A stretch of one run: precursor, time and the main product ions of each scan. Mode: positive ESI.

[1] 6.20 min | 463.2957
188.1076 7
216.1374 15
217.1414 4
246.1488 100
247.1522 15

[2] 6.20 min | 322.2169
121.1013 5
174.0900 3
202.1191 3
292.1712 9
293.1761 4
294.1817 8
306.1847 11
322.2168 100

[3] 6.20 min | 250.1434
136.0383 18
150.0546 100
151.0613 47
179.0940 65
180.0975 5

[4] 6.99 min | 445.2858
202.1220 10
228.1386 42
229.1420 8
230.1548 40
231.1570 6
258.1852 9
268.1715 7
293.1783 24
294.1825 6
308.2011 60
309.2049 14
384.2163 6
385.2255 6
387.2065 6
389.2241 9
401.2229 19
414.2408 9
415.2393 12
429.2539 11
430.2610 9
431.2691 19
445.2851 100

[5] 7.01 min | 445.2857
188.1078 8
202.1225 19
228.1386 51
229.1431 10
230.1543 46
258.1857 8
268.1698 11
293.1785 40
294.1801 11
308.2016 73
309.2042 17
387.2048 9
389.2221 18
399.2365 8
401.2235 23
402.2265 9
414.2404 12
415.2418 16
429.2547 12
430.2624 16
431.2670 22
445.2861 100

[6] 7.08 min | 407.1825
150.0909 48
178.1213 5
188.1082 12
192.1383 100
349.1918 8
350.2033 6
378.2025 5
407.1824 11

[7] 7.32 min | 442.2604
119.0853 20
135.0810 5
188.1090 5
199.0722 4
202.1222 17
230.1547 76
431.2699 100
432.2730 6

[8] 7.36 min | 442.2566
202.1220 13
230.1545 53
431.2711 100
432.2750 6

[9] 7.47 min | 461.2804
201.1172 5
202.0824 7
202.1225 28
228.1385 22
229.1407 6
230.1535 58
231.1580 16
232.1305 16
244.1633 5
268.1588 6
403.2021 6
405.2199 5
428.2936 6
431.2330 38
432.2336 15
443.3143 7
444.3272 7
445.2485 12
446.2517 6
458.3446 100
459.2549 6
459.3442 54

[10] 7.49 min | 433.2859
137.0885 13
178.1206 13
188.1072 12
202.1230 20
218.1190 41
218.1543 91
219.1567 20
232.1330 22
254.1579 14
256.1325 73
271.1584 21
282.1486 18
296.1639 13
298.1794 13
347.1768 100
348.1796 29
362.1990 44
377.2205 52
378.2130 24
404.2227 90
431.2663 21
433.2834 34

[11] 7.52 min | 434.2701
137.0966 7
202.1249 9
216.1050 6
217.1191 5
218.1175 23
218.1524 9
219.1197 6
231.1209 5
232.1336 8
242.1214 7
244.1346 7
256.1354 31
257.1406 6
271.1549 10
296.1694 8
378.2045 11
379.2142 5
404.2231 36
405.2278 13
431.2674 12
432.2647 7
434.2700 100

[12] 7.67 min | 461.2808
202.0891 29
202.1205 13
230.1548 33
244.1339 14
244.1707 9
253.1453 17
254.1537 8
268.1696 100
269.1709 28
377.1948 7
385.1908 10
403.1969 12
417.2156 14
418.2212 9
419.2383 9
430.2338 7
431.2320 62
432.2348 16
445.2520 18
446.2509 23
447.2560 14
461.2813 50

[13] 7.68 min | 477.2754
202.1223 12
230.1514 8
240.1363 4
241.1053 4
253.1476 25
256.1337 4
268.1701 100
269.1747 26
270.1821 5
420.2142 6
461.2390 6

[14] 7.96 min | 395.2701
149.0819 5
150.0889 10
178.1226 100
179.1274 12
242.1516 4
258.1833 12

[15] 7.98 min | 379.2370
148.0795 4
150.0935 7
187.0972 4
202.1213 26
203.1275 4
214.1210 18
215.1304 75
216.1318 14
230.1540 100
231.1570 15
242.1537 6
321.1607 8
335.1762 7
349.1926 11
379.2380 14

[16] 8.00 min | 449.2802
188.1037 7
202.1219 12
216.1349 5
230.1524 32
231.1537 11
232.1330 8
361.1917 6
387.2042 12
393.2217 9
401.2211 44
402.2270 17
403.2426 6
416.2477 30
417.2214 6
417.2536 6
419.2680 6
431.2704 100
432.2692 47
433.2735 7
434.2557 5
447.2669 5
449.2751 20

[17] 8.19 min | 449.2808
188.1069 6
202.1231 9
216.1362 17
217.1437 8
230.1522 5
361.1917 8
373.1857 5
387.2060 9
388.2107 7
401.2223 34
402.2265 10
403.2367 4
415.2384 6
416.2428 9
431.2697 100
432.2726 38
433.2809 8
449.2787 10

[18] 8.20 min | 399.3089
175.0161 29
202.1271 4
231.0800 7
399.3096 100

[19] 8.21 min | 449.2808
188.1073 7
202.1230 6
216.1374 16
230.1542 5
361.1901 10
373.1927 5
375.2085 4
387.2071 10
401.2222 32
402.2268 10
403.2386 5
415.2395 8
416.2445 7
431.2701 100
432.2723 30
433.2755 5
449.2822 6

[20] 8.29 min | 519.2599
251.0492 6
307.1070 17
363.1718 24
364.1745 6
419.2372 7
420.2393 5
475.2937 2
516.3000 3
519.2606 100

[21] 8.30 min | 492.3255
202.1195 10
203.1269 7
218.1495 5
251.0457 27
307.0721 5
307.1109 52
308.1128 8
363.1710 100
364.1750 33
365.1797 5
419.2368 35
441.2165 13
475.2969 8
476.3031 5
490.3282 17

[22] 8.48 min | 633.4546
133.0639 5
353.2649 20
633.4538 100

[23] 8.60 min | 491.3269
241.1464 29
242.1506 9
243.1606 4
256.1696 100
257.1729 21
258.1858 47
259.1886 10
274.1806 17

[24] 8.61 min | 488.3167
241.1471 41
242.1530 14
243.1602 5
256.1698 100
257.1743 13
258.1848 50
259.1871 7
274.1813 14
488.3151 7

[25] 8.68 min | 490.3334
137.0778 4
230.1544 5
258.1838 7
260.1658 5
293.1795 4
294.1847 8
296.1620 6
348.1993 7
350.2112 5
401.2224 6
404.2585 6
406.2737 5
418.2372 5
432.2834 14
434.2730 6
472.3201 16
473.3220 5
475.3103 13
476.3199 5
488.2885 5
488.3195 14
490.3314 100

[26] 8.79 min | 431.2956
119.0858 5
131.0881 4
133.0631 8
171.1152 4
202.1304 6
203.1429 5
216.1367 4
218.1539 100
402.2435 7
417.2666 11
419.2755 5

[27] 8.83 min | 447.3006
187.0973 5
202.1232 22
203.1243 5
215.1303 55
216.1313 9
230.1539 100
231.1578 18
431.2716 7

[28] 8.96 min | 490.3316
165.0922 3
167.1083 1
178.1230 2
183.1018 3
230.1520 1
282.1823 1
310.1836 1
310.2133 1
314.1757 4
324.2332 5
325.2395 4
326.2417 1
335.2335 2
353.2458 3
416.2639 2
432.2861 1
442.2751 1
472.3207 14
473.3253 7
474.3273 1
488.3186 1
490.3320 100

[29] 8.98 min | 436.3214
188.1088 5
215.1287 9
216.1382 6
218.1530 16
219.1759 6
242.1642 4
243.1617 11
258.1840 100
259.1883 22
260.1901 5
298.2164 5
420.2901 7
434.2977 8
436.3220 15

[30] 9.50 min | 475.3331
215.1302 5
216.1347 5
228.1377 6
242.1525 12
243.1640 9
258.1855 100
259.1890 29
459.2938 6

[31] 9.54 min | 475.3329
216.1382 4
242.1536 11
243.1628 8
258.1857 100
259.1887 20

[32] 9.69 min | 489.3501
215.1339 4
228.1340 5
230.1561 5
243.1618 10
256.1693 8
257.1784 9
258.1849 99
259.1893 21
272.2007 100
273.2043 16
462.3343 6

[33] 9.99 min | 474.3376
136.0756 1
162.0934 1
179.1429 2
258.1853 1
268.1699 24
269.1724 4
297.2178 1
310.1797 2
323.2343 2
337.2527 2
338.2130 5
338.2569 3
339.2162 1
352.2280 2
390.2781 2
416.2596 1
418.2740 24
419.2779 8
420.2780 1
458.3022 2
459.3116 2
474.3369 100

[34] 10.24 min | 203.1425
103.0527 6
105.0688 18
131.0737 5
133.0656 46
145.0823 13
146.0941 6
159.0679 7
173.0802 5
174.0919 100
175.0956 11

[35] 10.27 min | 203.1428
105.0694 6
131.0710 5
132.9563 6
133.0657 21
145.0895 15
146.0938 9
159.0660 10
174.0906 100
175.0962 16

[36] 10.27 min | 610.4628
133.0648 85
134.0682 9
139.1133 11
145.0993 8
147.0805 6
147.1179 9
157.1022 6
185.1337 8
189.1297 6
191.1441 13
197.1334 8
203.1435 100
204.1464 15
209.1306 5
211.1472 8
215.1437 10
217.1582 7
269.1906 6
283.2056 5
363.2692 9
565.3994 7
566.4072 5

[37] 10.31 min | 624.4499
133.0645 6
203.1431 5
477.9889 5
540.0060 11
558.0152 4
622.0291 100

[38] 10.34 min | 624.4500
133.0647 17
203.1434 11
243.1742 5
477.9894 4
540.0067 11
558.0167 4
622.0291 100

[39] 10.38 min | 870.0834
203.1429 9
587.3856 100
588.3896 45
589.3946 10

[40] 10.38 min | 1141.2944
133.0645 9
203.1431 40
204.1465 5
363.2689 16
565.4039 24
566.4087 10
587.3866 100
588.3895 38
589.3926 8

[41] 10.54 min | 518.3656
161.1309 20
187.1491 27
216.1385 100
217.1437 17
234.1479 27
257.2294 57
258.2237 20

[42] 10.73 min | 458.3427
108.0428 3
136.0766 5
358.2525 3
374.2488 23
375.2500 7
388.2633 9
402.2788 56
403.2845 22
404.2917 6
415.2896 2
458.3421 100

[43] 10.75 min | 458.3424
108.0430 3
136.0778 8
275.1697 5
307.2419 3
320.2000 10
321.2104 12
322.2176 8
358.2567 4
374.2480 22
375.2560 10
376.2361 3
388.2628 10
389.2714 10
402.2780 50
403.2846 28
404.2941 23
415.2865 3
442.3082 4
458.3427 100

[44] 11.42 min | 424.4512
200.2038 9
424.4516 100

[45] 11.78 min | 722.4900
439.2038 14
495.2657 65
496.2716 29
497.2679 7
551.2458 5
551.3287 91
552.3351 40
553.3246 9
607.3911 100
608.3933 31
609.3959 12
663.4563 76
664.4589 37
665.4647 11
685.4380 49
686.4424 11

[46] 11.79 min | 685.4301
685.4365 100

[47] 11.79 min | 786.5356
123.0924 15
124.0863 100
125.0873 17
495.2653 21
496.2678 4
551.3355 28
552.3362 15
607.3895 38
608.3922 17
609.4026 4
663.4537 42
664.4606 14
665.4655 7

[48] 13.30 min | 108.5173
57.9368 20
72.9383 13
87.0048 21
88.0058 13
90.9475 38
96.0070 20
97.0099 23
99.9479 100
101.9504 21
106.0150 9

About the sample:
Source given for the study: food metagenome
MS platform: maXis
Study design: Untargeted LC-MS/MS metabolomics of non-fermented liquid foods and beverages such as sauces, juices, milks and sodas, from the Global FoodOmics project. Samples are ethanol extracts of diverse food items, with blanks and a standard mix as controls.
Extract: ethanol
Method: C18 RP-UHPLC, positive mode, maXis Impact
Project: GFOP - Food - Plate8 normalLQ
Tags: Global FoodOmics, GFOP, food, beverage, liquid, metabolome
